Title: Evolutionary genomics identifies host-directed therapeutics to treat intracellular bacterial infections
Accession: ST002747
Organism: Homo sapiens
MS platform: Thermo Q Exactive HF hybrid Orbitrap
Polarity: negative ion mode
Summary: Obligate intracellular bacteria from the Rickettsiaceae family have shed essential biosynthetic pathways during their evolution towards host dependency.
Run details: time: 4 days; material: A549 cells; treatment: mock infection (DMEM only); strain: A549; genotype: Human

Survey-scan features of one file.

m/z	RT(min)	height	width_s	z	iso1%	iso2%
146.9062	4.43	1.0e5	10	-	-	-
213.9734	4.45	9.9e4	8	-	-	-
61.9882	4.47	1.2e6	3	-	-	-
231.8104	4.47	1.3e5	24	-	-	-
91.0004	4.48	1.0e5	11	-	-	-
804.5769	4.52	1.3e5	12	1	60	-
61.9883	4.53	1.4e6	3	-	-	-
353.0491	4.53	4.6e5	5	1	21	-
178.8152	4.53	2.2e5	9	-	-	-
180.8129	4.53	1.1e5	9	-	-	-
176.8173	4.54	1.3e5	10	-	-	-
135.0106	4.55	2.0e5	39	-	-	-
776.5459	4.55	1.7e5	8	-	-	-
61.9882	4.59	1.3e6	3	-	-	-
130.0331	4.59	8.2e5	9	1	4	4
91.0054	4.59	1.7e5	4	-	-	-
336.8615	4.59	1.2e5	11	-	-	-
334.8647	4.60	1.3e5	7	-	-	-
146.0280	4.60	1.3e5	11	-	-	-
301.8927	4.60	1.1e5	9	-	-	-
299.8958	4.62	1.8e5	11	-	-	-
127.0764	4.62	9.3e5	7	1	7	-
231.0445	4.62	5.9e5	16	-	-	-
185.0567	4.62	4.2e5	16	-	-	-
195.0510	4.62	1.4e5	16	-	-	-
112.0404	4.63	1.4e5	13	-	-	-
267.0211	4.64	1.4e5	8	-	-	-
331.1334	4.64	1.3e5	32	-	-	-
188.9331	4.64	9.9e4	84	-	-	-
146.9385	4.64	6.3e5	128	-	-	-
255.8222	4.64	3.7e5	16	-	-	-
164.8361	4.64	2.9e5	14	-	-	-
259.8162	4.64	1.3e5	19	-	-	-
195.8109	4.64	1.3e6	13	1	3	-
294.0404	4.64	1.3e5	7	-	-	-
127.0012	4.65	2.0e5	32	-	-	-
201.8020	4.65	1.6e5	13	-	-	-
257.8193	4.66	4.0e5	16	-	-	-
187.8610	4.66	3.8e5	11	-	-	-
91.0058	4.66	2.3e5	2	-	-	-
189.8580	4.66	2.3e5	13	-	-	-
135.0107	4.69	1.8e5	11	-	-	-
162.8390	4.69	8.9e5	14	-	-	-
198.0384	4.69	1.2e5	7	-	-	-
88.0404	4.70	9.1e5	9	1	3	-
174.0579	4.70	1.2e5	7	-	-	-
509.2887	4.70	1.1e5	18	-	-	-
136.8630	4.70	1.1e5	13	-	-	-
220.1013	4.70	1.0e5	4	-	-	-
134.8651	4.71	2.4e5	13	-	-	-
156.0474	4.71	1.1e5	7	-	-	-
130.0786	4.74	1.3e5	7	-	-	-
132.8678	4.74	3.7e5	14	-	-	-
89.0404	4.74	1.3e5	6	-	-	-
110.0246	4.75	1.7e5	2	-	-	-
374.1206	4.76	1.3e6	7	1	17	-
415.1360	4.76	1.7e5	6	1	26	-
111.0197	4.76	3.6e5	4	-	-	-
242.9895	4.77	1.0e5	3	-	-	-
243.1333	4.79	1.4e5	4	-	-	-
289.1580	4.79	1.4e5	5	-	-	-
171.0078	4.79	2.1e5	16	-	-	-
91.0003	4.79	1.1e5	6	-	-	-
134.0472	4.80	1.3e6	3	1	5	-
418.0928	4.80	3.8e5	14	-	-	-
80.9749	4.80	2.7e5	37	-	-	-
397.1480	4.80	2.0e5	6	1	20	-
90.9882	4.81	2.4e5	9	-	-	-
89.0092	4.81	1.1e5	12	-	-	-
167.0560	4.84	8.6e5	14	-	-	-
356.1213	4.84	2.3e5	16	1	21	-
135.0360	4.84	1.7e5	6	-	-	-
157.0273	4.84	1.3e5	10	-	-	-
289.0826	4.84	1.2e5	6	-	-	-
289.1542	4.85	1.4e5	3	-	-	-
312.1921	4.85	1.2e5	3	-	-	-
279.1211	4.85	1.0e5	3	-	-	-
242.9935	4.85	1.7e5	4	-	-	-
68.9957	4.86	1.9e5	2	-	-	-
167.0462	4.87	3.4e5	7	-	-	-
123.0563	4.88	1.2e5	8	-	-	-
201.0339	4.88	7.0e5	8	-	-	-
111.0198	4.88	5.5e5	8	-	-	-
445.1037	4.88	5.0e5	7	-	-	-
289.0527	4.88	1.1e5	3	-	-	-
89.0398	4.88	1.0e5	8	-	-	-
126.9050	4.89	1.2e6	38	-	-	-
298.8071	4.89	2.2e5	61	-	-	-
289.0490	4.89	1.4e5	15	-	-	-
181.0366	4.90	3.3e5	13	-	-	-
347.0733	4.90	1.5e5	17	-	-	-
328.0788	4.91	1.5e5	13	-	-	-
92.0254	4.92	3.7e5	10	-	-	-
152.0352	4.92	1.1e5	15	-	-	-
333.0941	4.92	1.1e6	17	1	16	-
111.0197	4.92	6.2e5	7	-	-	-
339.0644	4.92	4.3e5	14	-	-	-
136.0282	4.92	3.9e5	14	-	-	-
342.9870	4.92	3.4e5	16	-	-	-
110.0246	4.92	3.2e5	15	-	-	-
311.0498	4.92	3.0e5	18	-	-	-
389.0615	4.92	2.3e5	14	-	-	-
200.0564	4.92	2.2e5	13	-	-	-
388.9926	4.92	1.8e5	12	-	-	-
60.7669	4.92	1.4e5	15	-	-	-
421.0678	4.92	1.3e5	18	-	-	-
749.5736	4.92	1.2e5	16	-	-	-
69.7602	4.92	1.2e5	16	-	-	-
69.7614	4.92	1.0e5	16	-	-	-
180.0158	4.93	3.2e5	7	-	-	-
60.7659	4.93	1.9e5	15	-	-	-
72.2674	4.93	1.9e5	14	-	-	-
234.9560	4.93	1.8e5	14	-	-	-
311.9898	4.93	1.4e5	9	-	-	-
72.2687	4.93	1.4e5	15	-	-	-
140.0352	4.93	1.1e5	10	-	-	-
379.1008	4.94	5.1e5	7	1	19	-
92.0254	4.94	3.7e5	4	-	-	-
203.0187	4.94	2.4e5	14	-	-	-
173.9261	4.94	2.2e5	15	-	-	-
132.0487	4.94	1.7e5	7	-	-	-
360.9982	4.94	1.1e5	16	-	-	-
311.9994	4.95	1.1e5	7	-	-	-
87.0087	4.96	7.0e5	3	-	-	-
135.0034	4.96	4.1e5	2	-	-	-
135.0613	4.96	3.4e5	3	-	-	-
424.0856	4.96	3.1e5	6	-	-	-
90.9884	4.96	2.4e5	3	-	-	-
245.0667	4.96	2.3e5	14	-	-	-
243.1349	4.96	1.8e5	2	-	-	-
243.0477	4.96	1.5e5	15	-	-	-
366.0142	4.96	1.4e5	16	-	-	-
278.9569	4.96	1.2e5	5	-	-	-
122.0247	4.96	1.1e5	25	-	-	-
341.0391	4.97	2.0e5	11	-	-	-
242.9966	4.97	1.4e5	7	-	-	-
423.1048	4.97	1.1e5	6	-	-	-
308.0626	4.97	1.0e5	19	-	-	-
282.0395	4.97	3.6e5	18	-	-	-
135.0373	4.97	1.9e5	8	-	-	-
78.0242	4.97	1.8e5	14	-	-	-
289.1621	4.97	1.6e5	2	-	-	-
243.0769	4.97	1.5e5	15	-	-	-
289.0868	4.97	1.5e5	15	-	-	-
243.0737	4.97	1.1e5	12	-	-	-
244.0594	4.97	1.1e5	11	-	-	-
747.5668	4.98	1.0e6	13	1	49	-
329.0852	4.98	6.5e5	18	-	-	-
266.0895	4.98	5.6e5	15	-	-	-
78.0256	4.98	1.4e5	14	-	-	-
412.0200	4.98	1.2e5	15	-	-	-
300.1565	4.98	1.1e5	7	-	-	-
380.0826	4.99	3.5e5	14	1	12	-
371.0708	4.99	1.5e5	17	-	-	-
745.5512	4.99	1.1e5	15	-	-	-
90.9874	5.00	2.6e5	14	-	-	-
354.1057	5.02	6.8e5	9	1	15	-
719.5353	5.02	1.4e5	14	-	-	-
135.0107	5.04	1.3e5	15	-	-	-
126.9049	5.06	1.1e6	6	-	-	-
94.9950	5.06	4.7e5	51	-	-	-
197.8079	5.07	3.7e5	3	-	-	-
195.8108	5.07	2.8e5	3	-	-	-
255.8222	5.07	2.8e5	4	-	-	-
257.8192	5.07	2.3e5	4	-	-	-
199.8049	5.07	1.6e5	3	-	-	-
162.8391	5.08	1.0e6	4	1	3	32
160.8420	5.08	1.0e6	4	-	-	-
132.8678	5.08	4.8e5	7	-	-	-
187.8609	5.08	3.4e5	3	-	-	-
134.8651	5.08	2.9e5	7	-	-	-
189.8580	5.08	2.1e5	3	-	-	-
136.8630	5.08	1.3e5	7	-	-	-
229.0484	5.10	2.2e5	5	-	-	-
162.0229	5.10	1.6e5	11	-	-	-
180.8996	5.10	1.5e5	17	-	-	-
90.9879	5.12	2.4e5	4	-	-	-
87.0243	5.13	1.0e5	3	-	-	-
91.0192	5.16	2.3e5	5	-	-	-
294.0283	5.16	1.3e5	7	-	-	-
253.1041	5.16	1.2e5	10	-	-	-
240.0806	5.16	1.1e5	10	-	-	-
566.3467	5.17	7.1e5	8	1	33	-
524.3360	5.17	2.4e5	8	1	24	5
186.0715	5.17	2.1e5	8	-	-	-
492.3142	5.17	1.0e5	5	1	28	-
211.0934	5.18	1.0e5	6	-	-	-
239.0773	5.19	1.2e6	10	-	-	-
126.9049	5.19	1.1e6	3	-	-	-
184.0745	5.19	5.7e5	8	-	-	-
241.1193	5.19	1.1e5	7	-	-	-
338.1393	5.19	1.1e5	6	-	-	-
236.1140	5.20	1.3e6	7	1	10	2
238.1296	5.20	1.3e5	7	-	-	-
255.0879	5.20	1.1e5	9	-	-	-
154.9961	5.20	2.9e5	17	-	-	-
226.0851	5.20	1.8e5	11	-	-	-
278.1245	5.22	5.4e5	9	-	-	-
464.3148	5.22	1.9e5	8	-	-	-
194.1550	5.22	1.1e5	4	-	-	-
194.0559	5.22	1.1e5	7	-	-	-
281.0878	5.23	2.1e5	7	-	-	-
747.5668	5.23	8.2e5	7	1	44	12
248.0801	5.26	8.9e5	10	2	27	-
538.3155	5.26	8.3e5	6	1	27	-
462.2994	5.26	1.4e5	7	1	42	-
719.5354	5.27	1.0e5	4	1	45	-
497.1676	5.28	4.6e5	10	1	30	8
197.0068	5.28	1.6e5	10	-	-	-
91.0192	5.28	2.2e5	4	-	-	-
232.9390	5.28	2.1e5	23	-	-	-
568.3626	5.29	5.4e5	6	1	33	8
126.9050	5.29	9.7e5	15	-	-	-
231.0447	5.29	1.6e5	6	-	-	-
436.2834	5.31	1.3e6	6	1	22	-
573.3907	5.31	9.4e5	5	1	31	-
500.2786	5.31	2.1e5	6	1	30	-
483.1520	5.31	1.1e5	9	1	27	-
90.9875	5.32	2.4e5	3	-	-	-
212.8814	5.32	2.0e5	7	-	-	-
274.1119	5.32	1.7e5	8	-	-	-
512.2995	5.32	1.6e5	5	-	-	-
227.9368	5.32	1.2e5	7	-	-	-
188.9854	5.32	1.1e5	3	-	-	-
119.0349	5.32	1.1e5	11	-	-	-
214.8785	5.33	1.1e5	6	-	-	-
91.0200	5.34	2.2e5	4	-	-	-
90.9885	5.34	1.7e5	2	-	-	-
554.3832	5.35	1.1e5	5	1	32	-
530.3025	5.36	1.8e5	5	1	33	31
116.9285	5.37	4.2e5	4	-	-	-
277.0500	5.37	2.0e5	11	-	-	-
189.0825	5.37	2.0e5	2	-	-	-
277.1405	5.37	1.7e5	3	-	-	-
582.3418	5.37	1.7e5	5	1	30	-
552.3675	5.37	2.6e5	5	1	30	-
86.9934	5.37	1.6e5	5	-	-	-
189.0225	5.37	1.3e5	4	-	-	-
188.9842	5.38	2.5e5	8	-	-	-
241.0722	5.38	1.7e5	11	-	-	-
189.0830	5.40	3.0e5	2	-	-	-
91.0201	5.40	2.3e5	2	-	-	-
191.0380	5.40	1.2e5	8	-	-	-
143.0461	5.42	5.9e5	10	1	6	-
189.0259	5.42	1.7e5	6	-	-	-
329.9621	5.42	1.4e5	9	-	-	-
225.0106	5.42	1.3e6	10	1	9	36
526.3517	5.42	1.3e6	4	1	28	6
189.0802	5.42	3.3e5	5	-	-	-
401.0570	5.42	2.1e5	8	-	-	-
189.0241	5.42	1.7e5	9	-	-	-
299.0318	5.42	1.6e5	10	-	-	-
450.2629	5.42	1.4e5	6	-	-	-
516.3228	5.42	1.0e5	4	-	-	-
349.0965	5.43	1.1e5	3	-	-	-
307.9332	5.44	1.1e5	9	-	-	-
252.0296	5.45	7.2e5	8	-	-	-
480.3099	5.45	7.2e5	6	1	28	5
303.0269	5.45	4.5e5	10	-	-	-
512.2996	5.45	3.8e5	4	1	27	-
288.9589	5.45	3.8e5	10	-	-	-
257.0214	5.45	3.3e5	11	-	-	-
111.0563	5.45	3.2e5	9	-	-	-
287.0107	5.45	1.8e5	9	-	-	-
315.8958	5.45	1.8e5	9	-	-	-
316.9040	5.45	1.5e5	8	-	-	-
190.0324	5.45	1.2e5	9	-	-	-
432.9945	5.45	1.2e5	7	-	-	-
568.3626	5.47	1.5e5	5	1	42	-
277.1408	5.47	1.2e5	3	-	-	-
116.9285	5.47	5.3e5	6	-	-	-
478.2941	5.47	3.5e5	6	-	-	-
314.9069	5.47	2.1e5	10	-	-	-
382.0749	5.47	1.2e5	6	-	-	-
61.9882	5.48	1.2e6	14	-	-	-
313.8989	5.48	2.6e5	9	-	-	-
246.9926	5.48	2.2e5	10	-	-	-
573.3907	5.48	2.1e5	4	1	33	-
485.3381	5.48	2.0e5	5	1	23	-
278.9299	5.48	1.7e5	11	-	-	-
566.3466	5.48	1.7e5	4	-	-	-
274.0117	5.48	1.1e5	8	-	-	-
199.8050	5.49	2.5e5	13	-	-	-
197.8079	5.50	5.2e5	15	-	-	-
116.9284	5.50	5.1e5	2	-	-	-
195.8108	5.50	4.1e5	15	-	-	-
341.0674	5.51	5.1e5	5	1	12	-
96.9696	5.51	3.8e5	34	-	-	-
61.9882	5.52	1.2e6	4	-	-	-
541.3345	5.52	1.5e5	4	-	-	-
540.3310	5.53	5.2e5	4	-	-	-
164.8360	5.54	6.2e5	14	-	-	-
452.2785	5.54	3.1e5	7	-	-	-
255.8222	5.54	3.9e5	14	-	-	-
311.1402	5.54	1.7e5	4	1	20	-
189.8580	5.56	3.3e5	12	-	-	-
187.8610	5.57	5.4e5	11	-	-	-
257.8192	5.57	3.9e5	13	-	-	-
497.1676	5.57	3.5e5	5	1	30	9
438.2993	5.57	1.9e5	6	1	29	-
464.3149	5.57	1.9e5	2	1	18	-
259.8161	5.57	1.4e5	14	-	-	-
158.8466	5.57	1.3e5	13	-	-	-
248.0800	5.57	5.6e5	4	2	24	-
116.9285	5.57	5.5e5	8	-	-	-
526.3516	5.57	2.8e5	5	1	26	-
90.9882	5.57	2.2e5	12	-	-	-
170.8707	5.57	1.1e5	10	-	-	-
265.0190	5.60	1.8e5	10	-	-	-
152.0233	5.60	1.0e5	10	-	-	-
96.9696	5.61	3.9e5	12	-	-	-
214.0218	5.61	2.8e5	9	-	-	-
436.2835	5.62	6.0e5	3	1	22	-
424.1548	5.62	1.6e5	3	1	22	-
241.0722	5.63	1.4e5	5	2	27	-
460.1318	5.63	1.3e5	3	1	24	37
61.9882	5.64	1.2e6	4	-	-	-
344.0670	5.64	1.6e5	5	1	16	-
367.0034	5.65	1.0e5	21	-	-	-
885.5507	5.66	4.4e5	8	1	55	-
786.5300	5.66	1.9e5	6	1	41	-
157.0366	5.66	1.4e6	10	-	-	-
126.9050	5.66	7.8e5	27	-	-	-
116.9284	5.66	5.0e5	1	-	-	-
277.1557	5.66	4.5e5	4	1	15	-
116.9285	5.68	5.3e5	1	-	-	-
61.9882	5.68	1.2e6	5	-	-	-
255.0294	5.68	3.9e5	8	1	8	-
758.4985	5.68	1.9e5	6	1	45	-
883.5354	5.68	1.5e5	8	-	-	-
228.0103	5.69	1.8e5	7	-	-	-
385.0746	5.69	2.9e5	5	1	18	-
114.0559	5.70	4.5e5	7	-	-	-
252.0878	5.70	1.6e5	4	-	-	-
385.2094	5.70	1.2e5	3	-	-	-
158.0458	5.70	1.0e5	8	-	-	-
116.9285	5.70	5.0e5	1	-	-	-
732.4832	5.71	3.0e5	5	1	34	9
859.5349	5.71	2.2e5	8	1	52	-
306.0267	5.71	1.9e5	8	-	-	-
861.5498	5.71	1.5e5	6	1	52	-
857.5195	5.71	1.0e5	7	1	47	-
480.3098	5.72	4.1e5	2	1	22	-
334.1620	5.72	1.1e5	2	-	-	-
478.2941	5.74	1.2e5	3	-	-	-
160.0615	5.75	1.2e6	3	-	-	-
61.9883	5.75	1.2e6	1	-	-	-
104.0176	5.75	6.3e5	5	-	-	-
151.9845	5.75	5.6e5	5	-	-	-
810.5302	5.75	2.0e5	3	1	44	-
812.5454	5.76	1.4e5	3	1	48	-
833.5196	5.77	1.6e5	4	1	57	-
784.5147	5.77	1.0e5	3	1	62	-
160.0615	5.77	1.2e6	3	1	6	-
191.0197	5.77	1.2e5	26	-	-	-
786.5301	5.78	4.2e5	3	1	48	-
452.2786	5.78	1.8e5	3	1	26	-
87.0088	5.78	6.2e5	3	-	-	-
91.0204	5.78	1.5e5	2	-	-	-
311.1402	5.79	1.7e5	4	-	-	-
788.5454	5.80	7.3e5	4	1	49	15
187.0183	5.80	1.1e5	12	-	-	-
758.4987	5.80	1.9e5	3	1	48	-
886.5544	5.81	4.8e5	3	-	-	-
883.5351	5.81	1.9e5	3	1	55	-
438.2992	5.81	1.0e5	3	1	28	-
887.5659	5.82	1.0e6	5	1	46	19
885.5508	5.82	9.2e5	4	-	-	-
760.5143	5.82	8.6e5	5	1	46	13
90.9884	5.82	1.9e5	2	-	-	-
173.9261	5.82	1.9e5	20	-	-	-
260.0962	5.82	1.1e5	5	-	-	-
732.4830	5.83	3.1e5	3	1	38	12
61.9882	5.84	9.2e5	3	-	-	-
87.0088	5.84	5.5e5	2	-	-	-
860.5386	5.84	1.7e5	4	-	-	-
857.5196	5.84	1.4e5	3	1	54	-
116.9285	5.85	5.0e5	3	-	-	-
96.9696	5.85	3.6e5	1	-	-	-
859.5351	5.85	3.6e5	3	-	-	-
861.5503	5.86	5.0e5	4	1	46	-
91.0203	5.86	1.8e5	5	-	-	-
300.0774	5.86	1.8e5	4	-	-	-
344.1827	5.86	9.8e4	3	-	-	-
87.0088	5.86	6.0e5	1	-	-	-
863.5632	5.88	1.2e5	4	1	44	-
833.5196	5.89	3.3e5	3	1	53	-
116.9285	5.89	5.4e5	2	-	-	-
835.5339	5.89	1.8e5	4	1	51	16
61.9882	5.90	1.2e6	3	-	-	-
87.0088	5.90	5.8e5	3	-	-	-
61.9882	5.92	1.3e6	4	-	-	-
807.5041	5.92	1.0e5	2	1	45	-
257.8192	5.92	4.2e5	16	-	-	-
259.8161	5.92	1.6e5	9	-	-	-
116.9285	5.93	5.7e5	1	-	-	-
255.8222	5.93	4.5e5	17	-	-	-
197.8079	5.93	2.4e5	16	-	-	-
195.8108	5.93	2.0e5	17	-	-	-
199.8050	5.93	1.3e5	16	-	-	-
